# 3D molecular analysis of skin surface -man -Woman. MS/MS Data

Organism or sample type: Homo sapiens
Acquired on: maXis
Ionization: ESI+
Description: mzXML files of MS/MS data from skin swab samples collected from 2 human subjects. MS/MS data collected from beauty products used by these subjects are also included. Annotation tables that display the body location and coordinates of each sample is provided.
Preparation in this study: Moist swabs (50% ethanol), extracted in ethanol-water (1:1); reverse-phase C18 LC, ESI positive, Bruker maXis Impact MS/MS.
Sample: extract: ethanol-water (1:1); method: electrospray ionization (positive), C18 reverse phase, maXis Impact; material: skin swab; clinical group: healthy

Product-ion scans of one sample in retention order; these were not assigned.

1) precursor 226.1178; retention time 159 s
**++++, above 50% of base peak** 91.052; 96.932; 108.062; 109.070; 111.013; 113.964; 123.079; 125.095; 127.112; 135.956; 136.074; 136.969; 145.015; 146.021; 151.111; 157.980; 159.117; 161.134; 165.084; 179.141; 180.072; 181.058; 207.065; 208.135; 209.052; 209.148; 210.193; 213.068

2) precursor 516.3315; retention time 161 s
**++++, above 50% of base peak** 499.270
**+++, 15-50%** 109.061; 175.120; 199.071; 217.092; 221.110; 223.071; 230.147; 239.146; 262.136; 270.044; 273.032; 273.134; 291.166; 305.158; 307.126; 327.072; 333.095; 371.223; 412.209; 455.327; 458.163; 459.279; 482.123; 487.113; 500.266; 501.294; 514.271

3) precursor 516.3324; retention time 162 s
**++++, above 50% of base peak** 459.275; 499.274
**+++, 15-50%** 120.084; 122.055; 131.072; 131.987; 133.084; 147.047; 147.081; 151.046; 165.089; 171.046; 177.122; 197.074; 281.145; 285.146; 289.170; 293.238; 305.165; 311.101; 311.153; 377.013; 380.790; 395.235; 403.199; 455.256; 480.264; 497.734

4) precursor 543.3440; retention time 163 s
**++++, above 50% of base peak** 231.153; 249.110; 309.129; 325.149; 428.167; 498.161; 510.293; 541.283
**+++, 15-50%** 146.076; 150.060; 151.036; 167.072; 182.045; 189.047; 196.089; 233.066; 237.064; 243.794; 280.091; 293.146; 297.129; 325.124; 416.243; 422.122; 500.300; 503.224; 503.304; 536.761

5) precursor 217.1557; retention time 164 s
**++++, above 50% of base peak** 115.050; 117.007; 125.097; 145.027; 146.071; 169.059; 171.099; 173.054; 186.057; 189.097; 197.116; 201.095; 204.069
**+++, 15-50%** 84.867; 93.064; 103.052; 121.065; 145.063; 174.986; 188.009; 190.091; 191.111; 197.052; 215.118
**++, 4-15%** 118.931

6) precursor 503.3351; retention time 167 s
**++++, above 50% of base peak** 133.085; 177.110; 265.162
**+++, 15-50%** 89.064; 128.043; 146.124; 161.119; 180.890; 207.100; 207.931; 211.079; 221.139; 229.109; 250.101; 263.117; 275.154; 284.169; 320.191; 327.188; 350.769; 354.233; 371.225; 372.060; 415.252; 417.181; 460.296; 489.317; 501.204

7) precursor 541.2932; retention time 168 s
**++++, above 50% of base peak** 181.044; 219.098; 237.108
**+++, 15-50%** 117.068; 133.087; 136.121; 141.064; 148.055; 174.074; 182.053; 189.090; 201.084; 201.126; 205.046; 219.122; 244.118; 255.118; 278.053; 305.157; 308.114; 313.087; 358.094; 388.683; 392.057; 519.279; 526.935; 537.993; 539.258

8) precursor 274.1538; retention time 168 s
**++++, above 50% of base peak** 110.074; 132.017; 147.076; 154.050; 155.069; 158.962; 159.079; 162.964; 178.973; 181.077; 184.086; 200.083; 210.112; 213.120; 215.089; 233.036; 237.002; 239.124; 255.140; 258.230; 261.129; 272.129; 272.160
**+++, 15-50%** 167.077; 212.937; 241.144; 263.951; 272.173

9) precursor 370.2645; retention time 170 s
**++++, above 50% of base peak** 103.051; 137.098; 146.093; 166.078; 265.164; 290.094; 297.112; 348.109; 354.199; 355.118; 358.215; 368.195; 368.304
**+++, 15-50%** 131.033; 140.958; 166.055; 177.114; 197.102; 231.169; 239.087; 241.138; 262.124; 269.891; 278.106; 309.201; 310.164; 326.076; 328.008

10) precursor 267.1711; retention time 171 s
**++++, above 50% of base peak** 265.142
**+++, 15-50%** 101.056; 107.131; 128.061; 158.125; 158.995; 160.133; 174.071; 177.009; 183.083; 188.069; 190.097; 211.123; 212.984; 221.131; 229.083; 234.144; 236.060; 237.076; 247.180; 249.114; 250.111; 251.189; 265.104
**++, 4-15%** 161.092

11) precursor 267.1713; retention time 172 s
**++++, above 50% of base peak** 249.110; 265.141
**+++, 15-50%** 110.068; 115.055; 129.066; 130.065; 135.110; 141.062; 147.112; 157.058; 174.085; 187.091; 188.045; 192.111; 197.142; 203.138; 207.054; 207.089; 208.089; 208.138; 214.156; 215.106; 224.984; 249.212; 251.122; 252.190; 265.104; 265.200

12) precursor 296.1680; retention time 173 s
**++++, above 50% of base peak** 102.087; 123.051; 124.080; 150.096; 151.039; 160.126; 161.136; 166.094; 188.099; 189.039; 197.102; 210.112; 221.111; 223.080; 223.217; 236.834; 237.119; 239.241; 256.235; 265.077; 269.123; 275.260; 279.139; 281.138; 285.154; 287.140; 294.118; 294.247

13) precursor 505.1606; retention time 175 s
**++++, above 50% of base peak** 134.069; 169.069; 191.144; 209.153; 229.104; 277.122; 279.150; 324.056; 427.262; 503.311
**+++, 15-50%** 85.040; 117.055; 149.133; 156.080; 199.060; 249.117; 279.093; 296.102; 319.085; 336.293; 341.065; 349.705; 375.096; 400.058; 413.257; 443.161; 484.746; 496.076

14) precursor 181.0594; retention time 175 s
**++++, above 50% of base peak** 85.112; 108.019; 109.095; 110.036; 123.002; 133.917; 135.113; 137.023; 140.951; 141.964; 159.962; 167.201; 170.971

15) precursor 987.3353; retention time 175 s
**++++, above 50% of base peak** 505.130
**+++, 15-50%** 142.044; 155.079; 167.072; 235.128; 240.999; 244.133; 325.118; 346.052; 366.081; 370.197; 374.106; 383.144; 476.131; 482.955; 493.982; 506.142; 507.137; 507.184; 509.108; 578.247; 606.523; 737.110; 740.675; 916.851; 924.000; 961.431; 984.373

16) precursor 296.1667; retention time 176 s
**++++, above 50% of base peak** 294.242
**+++, 15-50%** 100.073; 103.055; 166.078; 184.073; 193.033; 195.071; 204.047; 205.109; 206.085; 208.167; 211.068; 221.007; 224.080; 235.128; 235.785; 239.232; 250.105; 251.104; 252.079; 257.252; 259.162; 261.136; 277.175; 278.230; 279.132; 285.160; 293.246

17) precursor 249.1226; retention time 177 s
**++++, above 50% of base peak** 247.096
**+++, 15-50%** 86.095; 98.987; 113.091; 115.010; 117.068; 129.065; 146.064; 155.047; 167.062; 173.068; 189.037; 189.847; 194.049; 196.143; 197.069; 204.073; 208.081; 208.124; 208.147; 220.165; 222.112; 229.131; 231.072; 231.099; 233.082; 233.113; 247.146

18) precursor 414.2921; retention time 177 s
**++++, above 50% of base peak** 123.044; 129.100; 131.054; 132.968; 133.096; 151.039; 177.096; 186.082; 193.097; 209.110; 234.019; 251.088; 251.123; 263.108; 306.140; 311.101; 312.096; 319.174; 360.116; 360.672; 362.064; 364.180; 367.099; 371.198; 378.213; 393.244; 394.034; 412.191

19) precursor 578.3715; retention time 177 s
**++++, above 50% of base peak** 575.208
**+++, 15-50%** 123.049; 132.104; 160.131; 177.115; 206.991; 209.087; 225.075; 237.092; 279.147; 287.052; 317.126; 325.103; 356.150; 394.931; 398.129; 454.212; 468.708; 481.269; 503.292; 504.127; 506.033; 518.750; 529.635; 532.566; 535.219; 545.233; 568.056

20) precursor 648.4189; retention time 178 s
**++++, above 50% of base peak** 591.359
**+++, 15-50%** 133.086; 161.061; 219.115; 221.137; 277.128; 307.179; 349.165; 353.215; 356.894; 393.209; 397.227; 504.332; 551.622; 555.560; 568.425; 581.942; 589.857; 592.356; 626.968; 631.358; 631.986; 632.389; 640.132
**++, 4-15%** 137.056; 146.031; 155.069; 281.128

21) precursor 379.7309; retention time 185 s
**++++, above 50% of base peak** 351.202; 371.195
**+++, 15-50%** 178.091; 232.129; 240.126; 252.161; 267.171; 276.148; 296.151; 318.186; 340.208; 343.215; 348.720; 349.174; 349.212; 351.698; 359.674; 360.207; 360.700; 368.716; 371.699; 372.192
**++, 4-15%** 210.112; 215.168; 222.115; 319.174; 352.205; 377.190

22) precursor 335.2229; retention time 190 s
**++++, above 50% of base peak** 115.893; 128.964; 151.005; 162.091; 162.984; 166.058; 185.111; 188.099; 190.124; 192.136; 195.032; 197.782; 202.079; 208.161; 218.053; 222.124; 232.041; 237.018; 243.023; 245.135; 246.130; 251.085; 253.072; 261.828; 265.068; 270.123; 303.742; 333.165

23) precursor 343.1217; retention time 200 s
**++++, above 50% of base peak** 181.047
**+++, 15-50%** 122.035; 123.015; 131.049; 137.058; 144.053; 153.066; 155.067; 163.076; 195.111; 199.060; 211.103; 219.127; 221.117; 227.168; 233.067; 234.753; 271.161; 281.065; 289.207; 291.163; 291.194; 307.063; 311.168; 324.214; 325.093; 326.234; 341.153

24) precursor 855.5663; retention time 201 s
**++++, above 50% of base peak** 114.901; 122.936; 174.063; 175.076; 206.081; 225.118; 231.953; 289.173; 293.174; 306.091; 307.172; 314.099; 331.174; 361.170; 363.193; 370.994; 389.138; 419.282; 545.363; 561.297; 591.187; 602.217; 631.131; 747.275; 805.241; 808.158; 833.691; 853.291

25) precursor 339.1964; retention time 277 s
**++++, above 50% of base peak** 129.050; 145.046; 161.097; 167.075; 169.087; 217.043; 221.028; 247.042; 250.183; 265.113; 273.025; 300.897; 304.176; 323.171; 328.189; 337.088; 337.235
**+++, 15-50%** 211.149

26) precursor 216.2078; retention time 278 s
**++++, above 50% of base peak** 113.962; 129.052; 199.167
**+++, 15-50%** 179.136
**++, 4-15%** 196.036

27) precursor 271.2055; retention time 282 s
**++++, above 50% of base peak** 95.080; 115.033; 125.099; 134.969; 135.004; 147.040; 177.003; 178.011; 199.130; 209.112; 226.116; 227.159; 245.163; 251.198; 252.199; 254.273
**+++, 15-50%** 123.009; 187.112; 223.038; 244.185

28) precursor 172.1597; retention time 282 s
**++++, above 50% of base peak** 98.096; 127.030; 130.007; 137.056; 142.118; 146.117; 149.023; 156.107; 168.141

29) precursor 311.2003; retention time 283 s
**++++, above 50% of base peak** 98.977; 105.073; 131.001; 136.028; 175.026; 191.105; 221.028; 233.195; 252.136; 275.194; 275.209; 275.222; 277.838; 292.118; 309.149
**+++, 15-50%** 177.128; 239.041; 277.218; 308.020; 309.244
**++, 4-15%** 282.913

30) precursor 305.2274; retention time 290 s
**++++, above 50% of base peak** 91.055; 129.876; 130.996; 137.062; 151.002; 206.035; 215.123; 290.188; 303.193
**+++, 15-50%** 270.927

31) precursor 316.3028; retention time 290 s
**++++, above 50% of base peak** 280.260; 298.268; 298.299
**+++, 15-50%** 89.093; 130.087; 147.080; 197.180; 201.078; 250.256; 255.031; 263.234; 278.252; 279.225; 299.276; 312.280; 314.285
**++, 4-15%** 263.023; 270.106; 270.237; 274.737; 277.827; 277.880
**+, below 4%** 106.017

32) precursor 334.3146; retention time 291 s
**++++, above 50% of base peak** 316.282
**+++, 15-50%** 105.068; 118.989; 123.077; 171.023; 172.021; 173.095; 173.879; 181.165; 210.853; 223.085; 237.866; 239.022; 244.997; 259.004; 269.246; 271.944; 278.056; 280.272; 281.267; 287.105; 287.162; 295.125; 297.193; 315.217; 317.286; 318.295; 332.111

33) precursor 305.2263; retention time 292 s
**++++, above 50% of base peak** 84.913; 115.035; 116.038; 121.026; 131.003; 147.078; 147.114; 180.996; 211.088; 229.157; 231.130; 234.825; 246.163; 259.106; 261.141; 262.213; 285.159; 288.205; 291.009; 299.228; 303.203
**+++, 15-50%** 303.110; 303.311

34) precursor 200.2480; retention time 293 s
**++++, above 50% of base peak** 82.074; 106.079; 111.076; 130.005; 153.068; 158.007; 158.961; 165.086; 189.797

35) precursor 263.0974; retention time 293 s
**++++, above 50% of base peak** 132.051; 185.105; 190.066; 205.074; 206.078; 214.106; 247.142
**+++, 15-50%** 98.097; 116.051; 124.086; 130.999; 135.081; 137.132; 170.004; 202.990; 207.109; 208.083; 216.860; 219.087; 220.096; 235.085; 235.216; 236.092; 249.066; 261.096; 261.143
**++, 4-15%** 183.056; 228.032

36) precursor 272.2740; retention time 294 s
**++++, above 50% of base peak** 93.066; 124.090; 128.954; 160.135; 161.997; 188.139; 201.055; 211.088; 213.108; 213.242
**+++, 15-50%** 230.216; 237.179

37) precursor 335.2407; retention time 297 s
**++++, above 50% of base peak** 221.089; 244.997; 263.000; 325.177; 326.791; 333.160; 333.198; 333.233
**+++, 15-50%** 120.088; 149.008; 171.153; 184.089; 234.911; 239.188; 245.119; 248.107; 248.223; 260.984; 261.148; 277.171; 278.202; 295.245; 297.142; 305.673; 315.235; 315.295; 320.953; 333.053

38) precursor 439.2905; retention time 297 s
**++++, above 50% of base peak** 123.077; 124.084; 125.096; 143.104; 223.136; 235.164; 269.178; 271.272; 272.134; 285.059; 285.143; 292.815; 339.174; 362.672; 380.118; 383.240; 414.689; 423.351; 428.768; 437.236; 437.293
**+++, 15-50%** 135.043; 179.077; 249.091; 292.254; 320.287; 373.153; 423.276

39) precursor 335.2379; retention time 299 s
**++++, above 50% of base peak** 110.977; 121.094; 135.004; 135.082; 136.093; 155.032; 168.045; 213.131; 222.934; 227.053; 241.005; 243.005; 244.999; 277.212; 279.225; 301.242; 309.180; 333.205
**+++, 15-50%** 145.058; 151.112; 249.108; 254.133; 254.232; 257.785; 271.223; 297.692; 306.840; 315.214

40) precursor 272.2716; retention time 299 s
**++++, above 50% of base peak** 254.246
**+++, 15-50%** 87.914; 99.947; 121.096; 135.050; 149.093; 179.175; 209.123; 224.244; 228.053; 229.217; 236.234; 253.246; 255.254; 255.286
**++, 4-15%** 105.062; 123.900; 159.967; 181.056; 201.041; 217.154; 256.078; 256.808
**+, below 4%** 203.175

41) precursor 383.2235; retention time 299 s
**++++, above 50% of base peak** 132.983; 148.132; 151.107; 153.103; 171.130; 183.132; 195.095; 225.093; 238.085; 259.084; 294.162; 297.207; 297.256; 303.152; 315.854; 317.164; 325.203; 325.303; 331.187; 336.055; 363.218; 365.220; 376.283; 381.182; 381.256; 381.319
**+++, 15-50%** 127.074; 323.056

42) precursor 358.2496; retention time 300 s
**++++, above 50% of base peak** 105.069; 120.082; 169.120; 187.090; 221.229; 235.122; 245.134; 265.086; 265.248; 268.118; 271.069; 298.740; 320.126; 342.208; 349.153; 356.276
**+++, 15-50%** 141.094; 200.013; 215.857; 244.188; 254.238; 263.149; 281.244; 303.682; 322.270; 341.178; 341.218; 342.315

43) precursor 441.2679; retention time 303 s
**++++, above 50% of base peak** 146.098; 177.098; 193.046; 199.147; 205.154; 269.854; 282.173; 304.258; 308.344; 309.148; 346.173; 350.042; 351.216; 379.160; 381.256; 385.741; 393.267; 405.188; 415.719; 421.194; 439.202; 439.241; 439.745
**+++, 15-50%** 340.322; 341.314; 360.145; 400.200; 426.229

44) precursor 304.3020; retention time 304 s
**++++, above 50% of base peak** 268.264; 286.273
**+++, 15-50%** 98.068; 109.101; 111.044; 119.083; 122.081; 129.072; 134.992; 163.070; 173.132; 197.183; 207.096; 214.068; 221.054; 226.008; 229.187; 238.250; 242.246; 251.241; 265.790; 267.188; 269.264; 285.038; 287.279; 288.195; 292.703; 295.173

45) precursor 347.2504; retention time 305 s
**++++, above 50% of base peak** 93.982; 142.077; 145.048; 146.057; 171.101; 189.132; 223.990; 230.992; 234.146; 243.209; 270.070; 287.122; 287.197; 288.242; 289.179; 292.778; 328.289; 345.209
**+++, 15-50%** 143.104; 193.085; 215.138; 227.209; 236.090; 261.115; 264.225; 288.202; 324.686; 345.155

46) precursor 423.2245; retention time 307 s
**++++, above 50% of base peak** 131.085; 147.119; 167.025; 190.088; 204.117; 236.962; 239.102; 253.103; 284.119; 303.908; 339.236; 344.125; 383.232; 385.230; 388.310; 410.416; 421.224; 421.242
**+++, 15-50%** 169.133; 249.136; 279.785; 338.247; 342.123; 377.082; 377.295; 389.263; 403.243; 406.053

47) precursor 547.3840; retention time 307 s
**++++, above 50% of base peak** 102.065; 124.079; 133.087; 146.094; 165.082; 171.135; 188.101; 211.756; 212.127; 218.146; 233.045; 236.130; 274.082; 285.913; 291.152; 302.678; 329.191; 331.191; 428.735; 517.751; 526.281; 526.510; 527.400; 529.332; 544.637; 545.297; 545.345; 545.399

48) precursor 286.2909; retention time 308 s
**++++, above 50% of base peak** 268.262
**+++, 15-50%** 130.996; 170.976; 195.176; 223.133; 227.005; 248.153; 256.139; 281.137
**++, 4-15%** 110.092; 137.095; 175.951; 185.062; 211.106; 218.943; 226.035; 228.110; 230.161; 243.163; 269.270; 284.293

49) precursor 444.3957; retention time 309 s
**++++, above 50% of base peak** 91.050; 133.086; 142.077; 169.105; 171.135; 199.099; 205.191; 230.956; 233.036; 263.168; 281.121; 299.259; 300.145; 341.336; 361.248; 394.179; 400.665; 403.275; 425.235; 435.959; 442.353
**+++, 15-50%** 303.121; 323.274; 363.210; 403.087; 406.230; 441.349; 442.307

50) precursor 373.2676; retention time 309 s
**++++, above 50% of base peak** 313.213
**+++, 15-50%** 105.066; 121.100; 128.070; 135.038; 141.026; 171.111; 173.088; 203.183; 230.128; 240.057; 246.223; 250.073; 250.117; 253.239; 299.270; 304.126; 313.094; 313.266; 314.216; 353.195; 354.281; 355.297; 361.703; 364.174; 371.131; 371.158; 371.230

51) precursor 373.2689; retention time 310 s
**++++, above 50% of base peak** 313.212
**+++, 15-50%** 159.115; 165.092; 171.990; 201.804; 290.128; 314.214; 371.221
**++, 4-15%** 109.099; 120.101; 125.061; 137.130; 140.099; 158.082; 179.029; 198.157; 236.117; 254.246; 255.254; 285.751; 301.156; 312.291; 314.151; 315.222; 319.180; 320.176; 371.192; 371.380
